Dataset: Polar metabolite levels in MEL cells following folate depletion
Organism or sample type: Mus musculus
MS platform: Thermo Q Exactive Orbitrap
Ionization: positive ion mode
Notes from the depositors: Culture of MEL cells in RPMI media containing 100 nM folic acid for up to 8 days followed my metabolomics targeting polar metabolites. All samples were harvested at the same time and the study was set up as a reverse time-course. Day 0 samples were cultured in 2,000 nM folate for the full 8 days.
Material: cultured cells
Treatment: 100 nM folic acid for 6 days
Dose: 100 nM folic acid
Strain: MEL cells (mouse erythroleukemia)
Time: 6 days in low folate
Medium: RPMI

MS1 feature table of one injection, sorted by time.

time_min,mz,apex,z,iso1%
9.11,309.129,1.8e5,-,-
9.13,152.047,7.8e5,-,-
9.13,203.052,7.0e5,-,-
9.13,376.128,6.4e5,1,19
9.13,198.097,5.5e5,-,-
9.13,194.084,2.8e5,-,-
9.13,89.107,2.7e5,-,-
9.13,214.032,2.6e5,-,-
9.13,697.143,2.2e5,-,-
9.13,132.102,2.2e5,-,-
9.13,131.118,2.1e5,-,-
9.13,170.096,1.7e5,-,-
9.13,339.344,1.3e5,-,-
9.13,414.064,1.2e5,-,-
9.13,340.153,1.2e5,-,-
9.13,307.026,1.2e5,-,-
9.13,301.074,8.9e4,-,-
9.13,284.079,8.7e4,-,-
9.13,297.057,7.7e4,-,-
9.13,384.149,6.2e4,-,-
9.17,383.399,3.4e5,1,23
9.17,72.081,2.1e5,-,-
9.17,436.341,1.4e5,1,20
9.17,313.143,1.2e5,-,-
9.17,339.264,1.0e5,-,-
9.17,350.120,1.0e5,-,-
9.17,342.072,8.0e4,-,-
9.17,300.201,7.2e4,-,-
9.17,349.100,6.9e4,-,-
9.17,386.026,6.5e4,-,-
9.17,469.070,6.0e4,-,-
9.18,370.052,4.8e5,1,9
9.18,284.196,1.8e5,-,-
9.18,386.146,1.4e5,-,-
9.18,465.105,1.3e5,-,-
9.18,275.135,1.2e5,-,-
9.18,398.109,9.4e4,-,-
9.20,228.195,6.5e5,-,-
9.20,320.090,6.3e5,-,-
9.20,158.165,5.5e5,-,-
9.20,976.244,4.5e5,-,-
9.20,276.196,4.3e5,-,-
9.20,190.107,4.3e5,-,-
9.20,184.181,4.3e5,-,-
9.20,88.076,4.1e5,-,-
9.20,202.180,3.9e5,-,-
9.20,225.071,3.8e5,-,-
9.20,194.117,3.5e5,-,-
9.20,180.087,2.8e5,-,-
9.20,114.091,2.5e5,-,-
9.20,253.103,2.0e5,-,-
9.20,182.165,2.0e5,-,-
9.20,252.143,1.7e5,-,-
9.20,273.253,1.7e5,-,-
9.20,208.045,1.6e5,-,-
9.20,329.145,1.5e5,-,-
9.20,426.047,1.5e5,-,-
9.20,143.154,1.5e5,-,-
9.20,239.149,1.4e5,-,-
9.20,470.260,1.3e5,-,-
9.20,329.004,1.2e5,-,-
9.20,313.175,1.2e5,-,-
9.20,300.645,1.0e5,-,-
9.20,471.231,9.4e4,-,-
9.20,428.275,9.2e4,-,-
9.20,257.969,8.6e4,-,-
9.20,438.378,7.6e4,-,-
9.20,310.050,7.3e4,-,-
9.20,414.177,6.2e4,-,-
9.20,350.326,6.1e4,-,-
9.22,261.108,4.8e5,-,-
9.22,358.163,2.8e5,-,-
9.24,235.633,5.9e5,-,-
9.24,209.077,5.0e5,-,-
9.24,116.070,3.8e5,-,-
9.24,159.149,3.4e5,-,-
9.24,119.089,3.3e5,-,-
9.24,154.044,3.0e5,-,-
9.24,128.107,3.0e5,-,-
9.24,708.079,1.6e5,-,-
9.24,331.029,1.1e5,-,-
9.24,367.149,1.0e5,1,14
9.24,324.217,1.0e5,-,-
9.24,364.117,9.2e4,-,-
9.24,292.141,8.5e4,-,-
9.24,394.352,8.1e4,-,-
9.24,400.243,7.2e4,-,-
9.24,512.415,5.8e4,-,-
9.26,428.036,2.5e5,-,-
9.26,536.165,1.2e5,-,-
9.26,524.057,1.2e5,-,-
9.26,272.171,1.1e5,-,-
9.26,460.269,9.2e4,-,-
9.26,365.086,8.3e4,-,-
9.28,309.048,7.4e5,-,-
9.28,136.062,6.7e5,-,-
9.28,975.908,5.9e5,-,-
9.28,130.089,3.3e5,-,-
9.28,189.123,3.3e5,-,-
9.28,172.133,3.3e5,-,-
9.28,152.031,3.1e5,-,-
9.28,976.076,2.8e5,-,-
9.28,330.139,2.5e5,-,-
9.28,278.032,2.0e5,-,-
9.28,560.078,1.9e5,-,-
9.28,975.990,1.8e5,-,-
9.28,420.331,1.7e5,-,-
9.28,445.741,1.6e5,-,-
9.28,374.130,1.5e5,-,-
9.28,415.211,1.1e5,-,-
9.28,431.383,1.1e5,-,-
9.28,321.093,1.1e5,-,-
9.28,467.054,1.1e5,-,-
9.28,382.114,9.9e4,-,-
9.28,385.171,9.8e4,-,-
9.28,526.431,9.2e4,-,-
9.28,254.175,9.2e4,-,-
9.28,429.136,8.9e4,-,-
9.28,384.548,8.6e4,-,-
9.28,437.187,8.1e4,-,-
9.28,464.608,7.8e4,-,-
9.28,335.063,7.6e4,-,-
9.28,256.175,7.6e4,-,-
9.28,389.166,7.2e4,-,-
9.28,372.237,7.0e4,-,-
9.28,471.262,6.5e4,-,-
9.30,298.039,3.2e5,-,-
9.32,210.061,5.4e5,-,-
9.32,130.045,4.5e5,-,-
9.32,442.127,3.9e5,1,8
9.32,130.060,3.0e5,-,-
9.32,366.064,2.0e5,-,-
9.32,331.092,1.9e5,-,-
9.32,73.900,1.7e5,-,-
9.32,345.078,1.6e5,-,-
9.32,281.134,1.3e5,-,-
9.32,266.123,1.2e5,-,-
9.32,456.165,9.4e4,-,-
9.32,314.034,8.5e4,-,-
9.32,277.102,8.2e4,-,-
9.32,462.181,8.1e4,-,-
9.32,282.221,7.6e4,-,-
9.32,283.059,7.3e4,-,-
9.34,537.087,1.1e5,-,-
9.36,130.056,5.9e5,-,-
9.36,151.048,5.3e5,-,-
9.36,293.145,4.9e5,-,-
9.36,185.032,4.6e5,-,-
9.36,110.027,2.6e5,-,-
9.36,130.041,1.8e5,-,-
9.36,147.044,1.6e5,-,-
9.36,400.243,1.2e5,-,-
9.36,358.980,1.2e5,-,-
9.36,390.096,1.1e5,-,-
9.36,349.143,1.1e5,-,-
9.36,444.332,1.1e5,-,-
9.36,282.063,1.1e5,-,-
9.36,455.117,1.1e5,-,-
9.36,478.165,1.1e5,-,-
9.36,369.050,1.0e5,-,-
9.36,415.042,8.7e4,1,7
9.36,311.094,8.4e4,-,-
9.39,171.076,5.6e5,-,-
9.39,315.127,3.8e5,1,25
9.39,112.039,3.1e5,-,-
9.39,283.067,2.1e5,1,4
9.39,75.031,1.8e5,-,-
9.39,433.331,1.8e5,-,-
9.39,85.052,1.7e5,-,-
9.39,477.162,1.6e5,-,-
9.39,297.039,1.4e5,-,-
9.39,396.093,9.5e4,-,-
9.39,295.154,9.3e4,-,-
9.39,346.079,8.8e4,-,-
9.41,507.126,5.1e5,1,10
9.43,368.082,7.0e5,-,-
9.43,131.047,6.9e5,-,-
9.43,85.028,5.4e5,-,-
9.43,250.047,5.1e5,-,-
9.43,146.980,4.7e5,-,-
9.43,348.139,4.1e5,-,-
9.43,130.099,2.4e5,-,-
9.43,439.551,1.7e5,-,-
9.43,506.130,1.5e5,-,-
9.43,497.124,1.4e5,-,-
9.43,364.557,1.2e5,-,-
9.43,393.290,1.1e5,-,-
9.43,395.081,1.1e5,1,8
9.47,149.083,6.5e5,-,-
9.47,696.141,5.6e5,-,-
9.47,255.016,5.0e5,-,-
9.47,147.018,3.9e5,-,-
9.47,130.090,3.3e5,-,-
9.47,553.061,2.6e5,-,-
9.47,435.019,2.5e5,-,-
9.47,167.154,2.3e5,-,-
9.47,545.091,1.6e5,-,-
9.47,374.041,1.4e5,-,-
9.47,389.177,1.3e5,-,-
9.47,430.064,1.3e5,-,-
